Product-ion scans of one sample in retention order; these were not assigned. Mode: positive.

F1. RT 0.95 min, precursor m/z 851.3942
437.1919 29
449.1477 5
453.1661 4
498.1484 2
557.1616 26
616.1757 100
676.2286 4
851.3956 5

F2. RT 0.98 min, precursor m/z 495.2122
119.0857 1
133.0635 1
135.0802 1
184.0723 7
185.0751 2
263.1277 1
264.1342 1
281.1368 3
398.2046 4
415.2114 19
435.1543 4
437.2000 1
453.1494 1
495.2141 100

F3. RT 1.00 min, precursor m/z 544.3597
88.1121 19
119.0843 2
130.0987 1
184.0735 3
185.0774 1
272.2575 2
273.2596 1
415.2138 1
435.1574 2
471.1218 3
484.1108 2
487.1121 1
488.1097 2
495.2140 43
495.2783 2
495.3266 6
502.1261 1
509.3717 1
526.3152 1
526.3284 1
526.8809 2
527.1811 4
544.3641 100

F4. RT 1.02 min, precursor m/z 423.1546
133.0647 84
171.1150 3
177.1252 3
186.1582 2
230.2442 5
235.1317 14
251.1278 73
313.2364 7
337.1783 4
346.0297 4
350.0754 3
350.0993 6
361.1509 4
367.1867 10
372.3105 100
385.1995 20
402.2122 7
402.2306 3
402.3090 12
423.1574 92

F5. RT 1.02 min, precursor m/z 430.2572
88.1092 3
88.1220 3
119.0829 5
120.0888 2
133.0638 100
199.1075 4
230.2491 4
233.1179 4
235.1269 4
251.1268 93
279.1252 9
313.2366 4
346.0165 3
350.1057 9
366.2839 3
367.1867 3
372.3071 41
385.2024 40
402.2321 3
406.1532 10
413.1936 11
423.1180 3
423.1540 84
423.1912 4
423.2108 4
423.2929 4
423.3268 10
430.2585 64

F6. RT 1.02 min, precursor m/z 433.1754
115.0534 3
117.0677 2
119.0844 57
120.0882 36
129.0546 4
130.0576 2
133.0630 20
134.0665 4
135.0793 26
136.0820 17
147.0657 4
251.1272 29
279.1184 4
281.1388 6
282.1439 9
350.0978 2
367.1937 2
372.3145 6
385.2011 12
392.1648 5
406.1724 8
413.1996 4
415.2086 3
416.2152 100
423.1555 20
423.1991 9
423.3234 3
430.2349 6
430.2544 20
430.2745 3
430.3165 3
430.3390 5

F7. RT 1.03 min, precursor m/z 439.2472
83.0504 9
119.0859 79
133.0638 16
163.1574 6
169.1058 7
183.1195 9
195.1373 9
205.1582 7
223.1684 27
239.1515 15
245.1146 10
251.1284 29
251.1445 5
261.1109 19
263.1254 8
281.1354 6
287.2047 11
323.2779 24
341.2824 19
359.2938 40
365.2771 29
370.1798 10
372.3282 10
383.2957 75
401.2957 13
401.3282 10
402.4076 13
416.2131 100
416.2391 29
419.2259 10
419.3182 44
423.1579 17
423.2044 34
436.1653 99
436.2691 23
436.3421 60

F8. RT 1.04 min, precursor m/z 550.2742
105.0660 6
119.0464 4
136.0899 2
198.9872 3
265.1076 7
272.2628 6
283.1695 3
311.1171 7
385.1650 5
416.2142 5
423.3234 4
439.1850 7
439.3625 4
440.2666 14
440.3126 5
440.3571 5
440.3674 3
449.1501 3
455.2389 4
457.2356 5
457.2721 12
457.3146 3
457.3659 3
477.1688 3
494.2187 3
505.2189 9
505.2423 3
515.3125 100
515.3542 6
515.3751 11
550.2750 43

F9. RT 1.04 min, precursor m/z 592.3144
88.1118 6
104.1011 2
133.0638 3
198.9900 4
261.1158 2
265.1059 5
265.1210 4
272.2672 4
294.2362 6
385.1550 4
393.0824 7
411.2293 3
416.2230 7
423.2410 13
440.2725 16
440.3363 11
449.1472 12
457.2512 14
505.2170 17
505.2392 5
512.4486 7
515.3136 100
515.3650 5
547.2709 7
550.2737 42
550.2916 18
550.3243 12

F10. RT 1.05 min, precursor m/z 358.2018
59.0609 8
59.0706 2
91.0565 4
119.0884 3
135.0789 2
149.0225 19
173.1304 3
205.0833 8
221.1538 3
228.0938 3
247.0475 2
251.0472 3
265.0642 3
274.9746 13
292.9860 41
313.1414 25
313.1742 3
316.0017 2
323.2534 2
335.0296 2
341.0956 100
358.1985 30

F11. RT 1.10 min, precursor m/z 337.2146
59.0613 22
119.0909 2
133.0645 14
149.0242 11
159.1134 6
168.0946 3
177.0227 3
205.0884 3
279.1582 7
313.1486 11
321.1859 4
321.2410 100
337.2160 30

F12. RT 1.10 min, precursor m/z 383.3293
59.0618 2
81.0706 2
133.0642 14
133.0835 3
135.1180 1
139.1087 3
149.0224 1
159.1170 2
159.1312 2
187.1121 3
285.2531 3
301.1386 20
314.9679 3
321.2385 43
337.1765 11
337.2099 12
337.2255 3
337.2429 7
337.2920 9
349.2708 1
366.3100 3
383.3307 100

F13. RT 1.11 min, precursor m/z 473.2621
59.0626 51
59.0854 2
119.0859 1
149.0226 21
152.0658 1
167.0351 3
250.1722 2
265.1628 2
279.1516 2
301.1413 4
321.2303 5
337.2157 6
383.1884 2
383.3308 24
391.1633 9
391.1863 19
391.2496 5
391.2856 6
391.3568 2
409.1688 3
456.2969 1
473.2625 100

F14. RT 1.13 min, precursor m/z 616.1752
184.0730 5
498.1508 1
550.3307 1
557.1636 11
568.3392 10
614.2074 1
616.1776 100

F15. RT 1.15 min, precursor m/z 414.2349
101.0215 2
107.0870 5
119.0852 24
133.0637 16
133.1005 2
135.0798 24
145.1005 3
149.0960 3
157.1007 3
171.1174 2
199.0711 2
199.1100 5
201.1274 3
207.1004 15
208.1031 3
217.1212 4
247.1312 3
263.1266 36
264.1309 3
299.1591 9
397.1995 100
398.2021 14
398.3224 20
399.2052 8
399.2480 32
399.3275 28
414.2383 6

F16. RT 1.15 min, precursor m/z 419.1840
119.0843 3
133.0639 7
135.0795 8
149.0970 3
157.1012 3
159.1111 2
171.1195 4
199.1104 4
207.1014 19
217.1235 4
263.1268 30
264.1287 2
397.2001 100
398.2043 2
398.3238 12
399.2012 3
399.2491 17
399.3321 15
414.2383 4
414.3164 2
419.1797 49

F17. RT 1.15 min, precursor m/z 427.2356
59.0624 16
119.0874 3
133.0668 4
134.0685 2
149.0199 4
201.1237 5
207.1012 7
263.1264 42
381.3409 4
397.1995 100
397.2276 4
398.2061 4
398.3196 12
399.1980 10
399.2500 14
399.2700 2
399.3324 12
419.1812 92
419.2128 3
419.2825 4
419.3170 8

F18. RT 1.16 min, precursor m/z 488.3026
57.0717 5
89.0612 7
119.0862 23
121.0626 16
133.0632 27
133.0842 27
135.0784 10
149.0957 5
165.0903 15
177.1110 15
231.1028 9
233.1880 8
249.1137 8
253.1453 9
263.1245 19
277.1085 15
277.2136 27
281.1372 6
319.1532 17
327.2743 6
359.2057 34
397.1985 78
398.2075 17
398.3229 7
399.2530 14
399.3278 19
414.2432 11
415.2095 29
415.2294 5
419.1796 100
427.2263 17
427.2444 17
427.3171 14
471.2773 8
471.3290 87
488.3008 17

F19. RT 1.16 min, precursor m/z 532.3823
104.1074 2
124.9990 4
184.0726 100
473.2030 6
502.3234 4
515.3545 5
520.3387 63
532.3829 15

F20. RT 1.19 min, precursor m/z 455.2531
59.0625 57
133.0854 6
147.0821 5
165.0906 4
199.0751 4
209.1142 11
233.1901 10
263.1301 16
264.1329 3
271.1534 8
277.2108 10
315.1791 51
315.2031 9
397.1966 87
397.2217 16
399.2008 8
399.2508 36
427.3029 93
442.2558 19
442.3454 31
444.2699 7
444.3324 100
455.2585 20

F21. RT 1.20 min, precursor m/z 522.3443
86.0981 1
124.9994 3
146.9827 2
184.0731 49
185.0757 21
186.0777 14
311.2603 3
337.2800 1
449.1456 1
457.2309 24
478.3229 7
504.3348 3
512.3362 6
514.6793 1
516.3051 42
522.3448 100

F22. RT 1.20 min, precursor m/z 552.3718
184.0728 11
311.2512 2
343.2868 2
354.2754 3
385.2738 100
457.2298 6
467.2724 4
494.3223 48
508.2799 11
512.3332 3
516.3004 7
522.3427 37
526.2935 80
526.3447 16
552.3698 6

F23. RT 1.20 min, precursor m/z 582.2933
86.0961 1
104.1074 1
162.9546 3
184.0726 2
343.1968 1
361.2815 1
385.2738 11
457.2380 1
467.2630 1
476.3077 1
494.3248 13
516.3040 1
522.3438 5
523.2236 22
526.2930 10
552.2890 1
552.3658 1
580.4382 1
580.4698 1
582.2952 100

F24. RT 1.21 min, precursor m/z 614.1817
385.2756 2
494.3248 2
523.2236 10
547.2199 23
555.1757 3
582.2926 38
606.2923 100
614.1796 24

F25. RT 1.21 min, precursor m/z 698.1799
227.2001 3
385.2686 4
496.1545 5
521.1384 11
523.2247 10
526.3011 2
547.2227 27
555.1516 4
555.1719 13
555.1973 3
582.2591 2
582.2955 38
594.1605 3
597.1609 2
606.2951 100
612.1871 2
614.1792 68
614.2590 3
614.2817 3
614.4648 6
626.1594 2
638.1539 4
656.1642 65
674.2347 8
698.1793 28

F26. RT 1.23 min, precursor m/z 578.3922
184.0726 52
476.3125 6
494.3224 49
502.3291 4
520.3391 100
531.2462 2
566.3214 5
578.3923 11

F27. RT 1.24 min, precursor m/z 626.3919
184.0724 17
520.3387 26
550.3276 5
566.3109 4
568.3385 100
578.3915 3
626.3909 8

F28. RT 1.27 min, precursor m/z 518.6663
184.0730 9
203.1809 4
269.2285 5
330.2816 6
361.2740 100
482.3263 18
484.2800 7
502.2923 92

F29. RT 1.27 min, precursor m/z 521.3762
86.0974 3
104.1077 11
105.1108 3
124.9998 5
184.0735 100
185.0763 28
503.3325 27
519.6749 3

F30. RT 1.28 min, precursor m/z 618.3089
124.9993 4
184.0731 75
502.2608 3
550.3297 18
558.2870 6
568.3390 100
618.3066 40

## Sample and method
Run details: run type: pooled QC
Title: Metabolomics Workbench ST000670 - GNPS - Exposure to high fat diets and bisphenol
